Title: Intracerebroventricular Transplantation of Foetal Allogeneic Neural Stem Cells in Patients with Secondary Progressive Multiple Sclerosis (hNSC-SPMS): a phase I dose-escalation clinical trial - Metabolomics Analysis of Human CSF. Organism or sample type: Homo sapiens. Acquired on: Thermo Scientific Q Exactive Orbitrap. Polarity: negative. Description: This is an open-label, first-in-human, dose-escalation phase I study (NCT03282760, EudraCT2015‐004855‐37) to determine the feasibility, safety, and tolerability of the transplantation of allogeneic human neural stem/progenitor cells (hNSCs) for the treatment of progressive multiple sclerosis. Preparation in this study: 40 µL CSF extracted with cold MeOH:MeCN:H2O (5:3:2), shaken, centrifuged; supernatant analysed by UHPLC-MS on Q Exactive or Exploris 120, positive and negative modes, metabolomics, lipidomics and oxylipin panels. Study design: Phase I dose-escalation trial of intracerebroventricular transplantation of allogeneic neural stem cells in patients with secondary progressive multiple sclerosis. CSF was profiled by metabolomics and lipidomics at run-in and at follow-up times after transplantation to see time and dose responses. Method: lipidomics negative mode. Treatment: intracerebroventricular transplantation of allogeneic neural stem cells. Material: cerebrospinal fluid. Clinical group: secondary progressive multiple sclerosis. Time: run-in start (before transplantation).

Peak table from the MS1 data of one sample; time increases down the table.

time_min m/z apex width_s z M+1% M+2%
1.32 341.2080 1.2e4 5 - - -
1.32 235.9791 1.2e4 4 - - -
1.32 141.0521 1.1e4 3 - - -
1.32 447.1341 5.9e4 5 1 26 -
1.32 286.1665 2.7e4 10 - - -
1.32 281.2489 2.0e4 23 - - -
1.32 202.9390 1.2e4 52 - - -
1.32 315.1921 1.1e4 3 - - -
1.32 173.0817 1.1e4 9 - - -
1.32 200.9030 9.6e3 4 - - -
1.33 146.9649 6.5e4 24 - - -
1.33 214.1444 2.2e4 13 - - -
1.33 238.9899 2.0e4 8 - - -
1.33 329.0213 1.7e4 13 - - -
1.33 184.1081 1.4e4 3 - - -
1.33 159.1014 7.0e3 3 - - -
1.34 140.0705 8.1e4 2 - - -
1.34 157.0971 4.3e4 4 - - -
1.34 171.0767 1.4e4 57 - - -
1.34 182.1008 1.2e4 11 - - -
1.34 351.0343 1.1e4 6 - - -
1.34 478.2524 1.0e4 3 - - -
1.34 156.9797 7.9e3 3 - - -
1.34 522.0832 2.1e4 10 - - -
1.34 142.0862 1.9e4 16 - - -
1.34 358.0136 1.8e4 3 - - -
1.34 192.1019 1.8e4 4 - - -
1.34 154.0498 1.8e4 4 - - -
1.34 384.9499 1.7e4 5 - - -
1.34 194.0815 1.6e4 13 - - -
1.34 206.1177 1.2e4 3 - - -
1.34 176.0918 1.2e4 7 - - -
1.34 422.8516 1.1e4 3 - - -
1.34 163.0502 1.1e4 4 - - -
1.34 149.0598 1.1e4 12 - - -
1.34 129.0445 8.4e3 6 - - -
1.35 223.1328 4.2e4 4 - - -
1.35 301.0056 2.5e4 17 - - -
1.35 235.1446 2.4e4 33 - - -
1.35 225.7568 1.8e4 16 - - -
1.35 228.0254 1.7e4 4 - - -
1.35 208.9759 1.2e4 3 - - -
1.35 158.0712 1.2e4 7 - - -
1.35 148.0867 8.9e3 3 - - -
1.35 377.0581 3.9e4 6 - - -
1.35 213.1492 3.7e4 108 - - -
1.35 241.1558 3.0e4 36 - - -
1.35 156.0656 1.8e4 38 - - -
1.35 216.1233 1.7e4 6 - - -
1.35 231.1242 1.3e4 4 - - -
1.35 167.1180 1.1e4 52 - - -
1.35 134.0712 1.1e4 5 - - -
1.35 129.0545 1.1e4 7 - - -
1.36 226.9868 8.2e4 5 - - -
1.36 140.0705 7.6e4 2 - - -
1.36 255.0548 2.2e4 10 - - -
1.36 219.0074 2.1e4 9 - - -
1.36 399.0399 1.7e4 4 - - -
1.36 236.9769 1.6e4 4 - - -
1.36 218.1294 1.2e4 6 - - -
1.36 214.0980 1.2e4 4 - - -
1.36 190.0870 1.2e4 4 - - -
1.36 498.0938 1.1e4 4 - - -
1.36 175.1333 9.8e3 6 - - -
1.36 187.1334 7.5e3 4 - - -
1.37 197.1172 1.5e4 3 - - -
1.37 284.1699 1.5e4 2 - - -
1.37 146.0813 1.0e4 6 - - -
1.37 154.0862 6.7e4 10 - - -
1.37 161.0445 6.1e4 9 - - -
1.37 345.0343 1.8e4 14 - - -
1.37 351.0157 1.3e4 2 - - -
1.37 202.9028 1.3e4 3 - - -
1.37 164.0899 1.2e4 11 - - -
1.37 128.0339 9.1e3 4 - - -
1.38 353.0134 1.9e4 5 - - -
1.38 241.1193 1.6e4 59 - - -
1.38 322.1772 1.5e4 6 - - -
1.38 184.0096 1.4e4 3 - - -
1.38 306.1821 1.1e4 3 - - -
1.38 179.0558 9.9e3 3 - - -
1.38 159.1015 8.4e3 3 - - -
1.38 138.0662 8.0e3 3 - - -
1.39 227.1397 2.7e4 4 - - -
1.39 265.1557 1.9e4 2 - - -
1.39 200.1283 1.5e4 9 - - -
1.40 270.1464 2.6e4 16 - - -
1.40 213.1239 1.7e4 3 - - -
1.40 447.0814 1.6e4 4 - - -
1.40 179.9046 1.0e4 3 - - -
1.40 153.1023 8.3e4 56 - - -
1.40 164.0820 7.3e4 43 - - -
1.40 316.0574 1.9e4 3 - - -
1.40 160.9344 1.6e4 7 - - -
1.41 140.0705 8.8e4 3 - - -
1.41 222.9329 5.3e4 7 - - -
1.41 255.1349 3.6e4 66 - - -
1.41 144.1018 1.7e4 7 - - -
1.41 478.2530 1.4e4 2 - - -
1.41 193.1085 1.2e4 4 - - -
1.42 171.1018 3.9e4 67 - - -
1.42 169.0859 1.2e4 4 - - -
1.42 497.1671 3.1e4 20 - - -
1.43 224.6712 7.0e4 3 - - -
1.43 381.0712 5.6e4 6 - - -
1.43 262.1558 4.0e4 13 - - -
1.43 400.9449 3.6e4 4 - - -
1.43 253.1551 2.8e4 12 - - -
1.43 281.1512 2.4e4 5 - - -
1.44 335.5719 9.9e4 6 - - -
1.44 221.0483 8.8e4 6 - - -
1.44 151.0053 6.9e4 17 - - -
1.44 243.0355 6.1e4 6 - - -
1.44 157.0347 4.3e4 43 - - -
1.44 284.1619 4.2e4 6 - - -
1.44 192.9806 3.4e4 6 - - -
1.44 430.6870 3.3e4 6 - - -
1.44 174.0008 2.4e4 6 - - -
1.44 183.0766 2.1e4 24 - - -
1.44 459.2026 1.8e4 4 - - -
1.45 206.9961 9.9e4 4 - - -
1.45 236.9919 8.7e4 87 - - -
1.45 149.0709 6.4e4 68 - - -
1.45 300.0439 4.8e4 7 - - -
1.45 174.9916 3.5e4 56 - - -
1.45 222.3164 3.3e4 3 - - -
1.45 225.7567 3.2e4 3 - - -
1.45 150.0117 3.2e4 21 - - -
1.45 422.8519 2.6e4 4 - - -
1.45 185.0924 2.4e4 73 - - -
1.45 188.0093 2.4e4 4 - - -
1.45 189.0064 2.1e4 34 - - -
1.45 142.0190 2.1e4 6 - - -
1.45 403.0529 2.0e4 7 - - -
1.45 398.9441 1.6e4 4 - - -
1.46 261.0418 9.1e4 5 - - -
1.46 595.1212 2.5e4 4 - - -
1.46 174.1127 1.7e4 45 - - -
1.46 126.9037 1.6e4 47 - - -
1.46 239.4436 7.3e4 3 - - -
1.46 242.0383 5.3e4 9 - - -
1.47 174.0664 1.9e4 44 - - -
1.47 171.0768 1.2e4 2 - - -
1.48 180.1133 1.6e4 30 - - -
1.48 183.1021 1.5e4 7 - - -
1.48 448.0641 1.4e4 2 - - -
1.48 202.0287 7.2e4 3 - - -
1.48 140.0705 6.5e4 4 - - -
1.48 204.0259 4.0e4 16 - - -
1.48 164.8944 2.1e4 4 - - -
1.48 126.9999 1.3e4 4 - - -
1.49 203.0289 4.6e4 47 - - -
1.49 228.1236 2.7e4 6 - - -
1.49 217.1088 2.5e4 8 - - -
1.49 154.0975 2.5e4 45 - - -
1.49 199.1083 1.7e4 25 - - -
1.49 151.0600 1.2e4 6 - - -
1.49 160.0970 1.0e4 14 - - -
1.50 197.1290 4.7e4 48 - - -
1.50 235.1200 2.8e4 4 - - -
1.50 265.1557 2.2e4 35 - - -
1.50 191.0931 2.0e4 18 - - -
1.50 257.1509 2.0e4 20 - - -
1.50 196.1084 1.9e4 29 - - -
1.50 218.0061 7.9e4 106 - - -
1.50 239.1401 3.1e4 32 - - -
1.50 250.1560 3.1e4 36 - - -
1.50 194.1176 2.5e4 3 - - -
1.50 275.1514 2.0e4 8 - - -
1.50 163.0603 1.8e4 26 - - -
1.50 238.1556 1.7e4 17 - - -
1.50 177.0661 1.7e4 41 - - -
1.50 183.1379 1.5e4 5 - - -
1.50 194.0816 1.4e4 29 - - -
1.50 152.9670 1.1e4 2 - - -
1.50 143.0814 9.9e3 14 - - -
1.50 137.0345 9.1e3 4 - - -
1.51 238.9898 2.3e4 3 - - -
1.51 164.0707 2.3e4 44 - - -
1.51 308.1617 1.8e4 5 - - -
1.51 182.0927 1.7e4 35 - - -
1.51 289.1669 1.5e4 16 - - -
1.51 360.0167 1.3e4 4 - - -
1.51 189.1239 1.0e4 3 - - -
1.52 157.1224 6.7e4 47 - - -
1.52 186.1128 2.5e4 43 - - -
1.52 209.0929 1.9e4 31 - - -
1.52 159.0666 1.2e4 13 - - -
1.52 161.0446 5.6e4 42 - - -
1.52 162.0663 2.6e4 14 - - -
1.52 344.0389 2.3e4 44 - - -
1.52 365.0318 2.2e4 19 - - -
1.52 213.1240 2.1e4 26 - - -
1.52 143.9903 1.2e4 21 - - -
1.52 191.1281 1.1e4 8 - - -
1.52 138.0742 9.2e3 5 - - -
1.52 130.0649 8.3e3 4 - - -
1.53 131.0602 1.7e4 31 - - -
1.53 235.9788 1.4e4 8 - - -
1.53 134.0599 1.1e4 10 - - -
